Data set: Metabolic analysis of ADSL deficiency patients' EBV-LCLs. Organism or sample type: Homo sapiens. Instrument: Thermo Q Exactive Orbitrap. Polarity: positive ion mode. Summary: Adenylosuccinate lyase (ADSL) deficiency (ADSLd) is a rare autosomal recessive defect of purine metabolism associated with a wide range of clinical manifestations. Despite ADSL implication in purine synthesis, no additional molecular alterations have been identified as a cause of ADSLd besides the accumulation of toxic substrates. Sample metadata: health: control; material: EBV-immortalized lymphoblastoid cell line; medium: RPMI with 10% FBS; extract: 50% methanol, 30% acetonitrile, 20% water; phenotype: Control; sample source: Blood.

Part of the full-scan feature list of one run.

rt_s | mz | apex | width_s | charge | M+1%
638 | 168.069 | 1.7e5 | 26 | - | -
638 | 77.022 | 1.7e5 | 9 | - | -
638 | 655.154 | 1.6e5 | 8 | - | -
638 | 144.102 | 1.5e5 | 16 | - | -
638 | 364.342 | 1.5e5 | 6 | - | -
638 | 199.108 | 1.4e5 | 5 | - | -
638 | 194.080 | 9.9e4 | 8 | - | -
639 | 179.049 | 1.0e6 | 14 | - | -
639 | 213.094 | 6.1e5 | 28 | - | -
639 | 352.055 | 6.0e5 | 21 | - | -
639 | 130.045 | 5.4e5 | 6 | - | -
639 | 346.047 | 5.3e5 | 14 | - | -
639 | 258.110 | 4.7e5 | 20 | - | -
639 | 541.163 | 4.6e5 | 6 | - | -
639 | 423.183 | 4.4e5 | 20 | - | -
639 | 196.080 | 3.1e5 | 39 | - | -
639 | 157.097 | 2.9e5 | 45 | - | -
639 | 235.634 | 2.5e5 | 9 | - | -
639 | 677.136 | 1.9e5 | 4 | - | -
639 | 306.075 | 1.8e5 | 20 | - | -
639 | 408.368 | 1.7e5 | 19 | - | -
639 | 401.195 | 1.7e5 | 6 | - | -
639 | 295.166 | 1.0e5 | 28 | - | -
639 | 240.170 | 9.8e4 | 26 | - | -
639 | 291.064 | 8.7e4 | 5 | - | -
641 | 252.144 | 5.6e5 | 58 | - | -
641 | 148.039 | 4.2e5 | 10 | - | -
641 | 247.094 | 4.1e5 | 19 | - | -
641 | 637.157 | 3.4e5 | 8 | - | -
641 | 130.066 | 2.4e5 | 10 | - | -
641 | 374.037 | 2.2e5 | 15 | - | -
641 | 659.138 | 2.0e5 | 5 | - | -
642 | 189.087 | 9.3e5 | 14 | - | -
642 | 130.054 | 5.4e5 | 11 | - | -
642 | 148.009 | 4.3e5 | 14 | - | -
642 | 233.059 | 3.5e5 | 11 | - | -
642 | 148.084 | 2.9e5 | 14 | - | -
642 | 130.091 | 2.3e5 | 7 | - | -
642 | 130.034 | 2.3e5 | 11 | - | -
642 | 106.086 | 1.9e5 | 14 | - | -
642 | 212.078 | 1.7e5 | 34 | - | -
642 | 83.062 | 1.2e5 | 15 | - | -
642 | 194.090 | 1.0e5 | 11 | - | -
643 | 125.107 | 2.5e5 | 6 | - | -
643 | 111.067 | 2.4e5 | 7 | - | -
644 | 131.034 | 1.1e6 | 11 | - | -
644 | 257.150 | 3.3e5 | 26 | - | -
644 | 212.081 | 3.1e5 | 19 | - | -
644 | 295.114 | 3.0e5 | 7 | - | -
644 | 225.135 | 2.7e5 | 20 | - | -
644 | 386.192 | 2.6e5 | 9 | - | -
644 | 126.074 | 2.4e5 | 14 | - | -
644 | 226.038 | 2.2e5 | 11 | - | -
644 | 73.790 | 1.3e5 | 9 | - | -
644 | 268.061 | 1.3e5 | 17 | - | -
646 | 252.108 | 7.8e5 | 11 | - | -
646 | 190.071 | 6.3e5 | 11 | - | -
646 | 686.098 | 5.2e5 | 15 | - | -
646 | 172.061 | 4.9e5 | 14 | - | -
646 | 542.069 | 4.3e5 | 15 | 1 | 48
646 | 122.097 | 3.1e5 | 5 | - | -
646 | 85.028 | 2.7e5 | 9 | - | -
647 | 170.042 | 7.1e5 | 11 | - | -
647 | 317.096 | 3.2e5 | 11 | - | -
647 | 480.114 | 2.1e5 | 6 | - | -
647 | 227.034 | 2.1e5 | 10 | - | -
647 | 73.789 | 1.1e5 | 11 | - | -
647 | 154.086 | 1.0e5 | 30 | - | -
647 | 495.102 | 9.0e4 | 6 | - | -
648 | 148.080 | 1.1e6 | 9 | - | -
648 | 333.063 | 8.0e5 | 19 | - | -
648 | 175.072 | 4.1e5 | 8 | - | -
648 | 339.077 | 3.7e5 | 14 | - | -
648 | 428.037 | 2.5e5 | 13 | - | -
648 | 401.195 | 2.0e5 | 10 | - | -
648 | 107.060 | 8.4e4 | 5 | - | -
649 | 212.104 | 7.3e5 | 20 | - | -
649 | 361.059 | 4.9e5 | 11 | - | -
649 | 244.166 | 4.4e5 | 10 | - | -
649 | 215.095 | 3.7e5 | 35 | - | -
649 | 344.066 | 3.1e5 | 8 | - | -
649 | 176.092 | 2.5e5 | 15 | - | -
649 | 329.149 | 2.2e5 | 11 | - | -
649 | 172.097 | 2.1e5 | 24 | - | -
649 | 383.217 | 1.9e5 | 25 | - | -
649 | 162.984 | 1.0e5 | 18 | - | -
651 | 212.085 | 6.7e5 | 59 | - | -
651 | 238.045 | 6.6e5 | 11 | - | -
651 | 191.111 | 3.9e5 | 33 | - | -
651 | 105.042 | 3.9e5 | 11 | - | -
651 | 99.055 | 3.7e5 | 45 | - | -
651 | 427.152 | 3.3e5 | 11 | - | -
651 | 112.051 | 3.2e5 | 14 | - | -
651 | 332.186 | 3.0e5 | 18 | - | -
651 | 138.066 | 2.5e5 | 16 | - | -
651 | 198.053 | 2.2e5 | 9 | - | -
651 | 383.041 | 2.1e5 | 9 | - | -
651 | 203.114 | 1.6e5 | 6 | - | -
651 | 103.087 | 1.6e5 | 23 | - | -
651 | 316.162 | 1.5e5 | 15 | - | -
